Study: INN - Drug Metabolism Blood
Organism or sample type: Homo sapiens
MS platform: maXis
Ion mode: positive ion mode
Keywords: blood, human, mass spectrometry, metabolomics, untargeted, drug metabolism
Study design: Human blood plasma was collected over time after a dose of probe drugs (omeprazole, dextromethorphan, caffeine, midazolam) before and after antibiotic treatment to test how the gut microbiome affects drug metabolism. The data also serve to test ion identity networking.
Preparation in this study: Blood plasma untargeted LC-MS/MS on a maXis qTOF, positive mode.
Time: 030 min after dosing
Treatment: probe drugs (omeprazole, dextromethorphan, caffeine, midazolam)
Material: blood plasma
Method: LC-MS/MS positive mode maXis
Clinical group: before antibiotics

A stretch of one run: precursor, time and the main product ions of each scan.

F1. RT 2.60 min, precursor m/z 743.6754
ProductMz: 240.136, 268.129, 337.150, 344.185, 350.699, 383.175, 394.721, 498.200, 578.807, 634.797, 654.961, 680.354, 680.843, 688.318, 710.327, 732.000, 737.349, 743.675
norm. int.: 21, 14, 12, 12, 10, 15, 11, 13, 14, 12, 10, 33, 10, 10, 15, 11, 11, 100

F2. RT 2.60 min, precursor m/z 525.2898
ProductMz: 243.142, 253.119, 293.056, 312.954, 320.918, 324.084, 345.162, 346.952, 351.204, 352.938, 354.098, 370.071, 406.270, 452.844, 452.902, 460.275, 460.879, 525.289
norm. int.: 6, 4, 5, 5, 6, 6, 8, 5, 6, 8, 4, 8, 10, 8, 9, 5, 9, 100

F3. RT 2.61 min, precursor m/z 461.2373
ProductMz: 195.108, 207.993, 263.140, 264.141, 280.092, 307.164, 318.168, 320.672, 321.173, 329.989, 369.189, 377.177, 378.197, 378.668, 379.195, 415.212, 418.165, 443.245
norm. int.: 11, 11, 100, 39, 14, 10, 10, 14, 11, 14, 15, 10, 16, 12, 15, 11, 12, 10

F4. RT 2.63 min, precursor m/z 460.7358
ProductMz: 120.083, 171.075, 185.097, 254.163, 263.141, 264.146, 265.145, 320.672, 329.671, 332.171, 350.184, 369.193, 369.707, 378.198, 378.697, 379.696, 451.733, 460.738
norm. int.: 6, 6, 6, 5, 100, 18, 9, 5, 7, 4, 5, 9, 5, 19, 6, 5, 10, 13

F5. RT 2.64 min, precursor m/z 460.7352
ProductMz: 120.083, 157.097, 250.045, 263.140, 264.147, 290.150, 318.182, 321.169, 329.671, 350.170, 353.169, 369.196, 378.204, 425.235, 439.160, 451.703, 452.231, 460.738
norm. int.: 5, 6, 8, 100, 27, 6, 5, 7, 13, 18, 4, 6, 20, 5, 5, 5, 6, 17

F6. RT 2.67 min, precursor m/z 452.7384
ProductMz: 101.072, 120.078, 157.103, 166.090, 182.953, 263.140, 264.152, 321.668, 348.192, 350.172, 351.176, 356.706, 361.199, 370.198, 408.234, 409.079, 416.228, 443.725
norm. int.: 6, 7, 8, 6, 5, 100, 18, 8, 9, 15, 5, 7, 11, 19, 11, 5, 4, 5

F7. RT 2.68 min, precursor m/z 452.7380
ProductMz: 120.080, 121.080, 255.165, 263.142, 264.136, 264.157, 291.059, 312.672, 321.683, 350.165, 356.194, 370.201, 370.699, 408.238, 409.233, 435.339, 443.737, 452.738
norm. int.: 12, 6, 8, 100, 11, 9, 6, 11, 8, 8, 13, 11, 7, 17, 7, 12, 14, 20

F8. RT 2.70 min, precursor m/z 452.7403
ProductMz: 207.917, 210.146, 244.153, 263.141, 264.153, 283.046, 312.664, 316.162, 322.177, 323.019, 326.287, 334.189, 370.203, 419.164, 435.338, 436.338, 447.949, 452.734
norm. int.: 10, 15, 12, 100, 9, 17, 14, 9, 9, 9, 13, 10, 25, 9, 39, 17, 12, 17

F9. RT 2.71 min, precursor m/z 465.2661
ProductMz: 87.046, 233.050, 258.851, 281.037, 287.124, 288.062, 288.123, 289.134, 315.042, 330.083, 352.943, 379.003, 382.350, 441.929, 446.310, 447.888, 463.725, 465.267
norm. int.: 8, 6, 6, 6, 29, 7, 4, 7, 6, 8, 4, 8, 5, 4, 4, 4, 7, 100

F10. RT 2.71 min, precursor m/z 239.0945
ProductMz: 109.062, 165.057, 179.070, 180.075, 193.087, 198.918, 199.994, 203.063, 210.039, 221.079, 239.095
norm. int.: 4, 3, 53, 7, 32, 3, 3, 2, 4, 36, 100

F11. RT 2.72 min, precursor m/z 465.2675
ProductMz: 88.044, 166.124, 197.050, 207.101, 234.157, 265.044, 269.067, 280.933, 290.963, 293.178, 311.067, 375.947, 381.036, 399.791, 446.326, 447.323, 463.245, 465.266
norm. int.: 8, 6, 6, 7, 4, 7, 7, 6, 7, 4, 5, 10, 4, 5, 9, 4, 14, 100

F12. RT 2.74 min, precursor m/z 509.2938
ProductMz: 145.045, 174.940, 236.921, 287.064, 290.983, 316.937, 323.202, 331.026, 331.114, 416.713, 444.438, 450.992, 451.982, 490.137, 494.070, 495.894, 507.255, 509.296
norm. int.: 11, 6, 6, 11, 8, 7, 7, 8, 9, 8, 9, 6, 10, 7, 6, 12, 6, 100
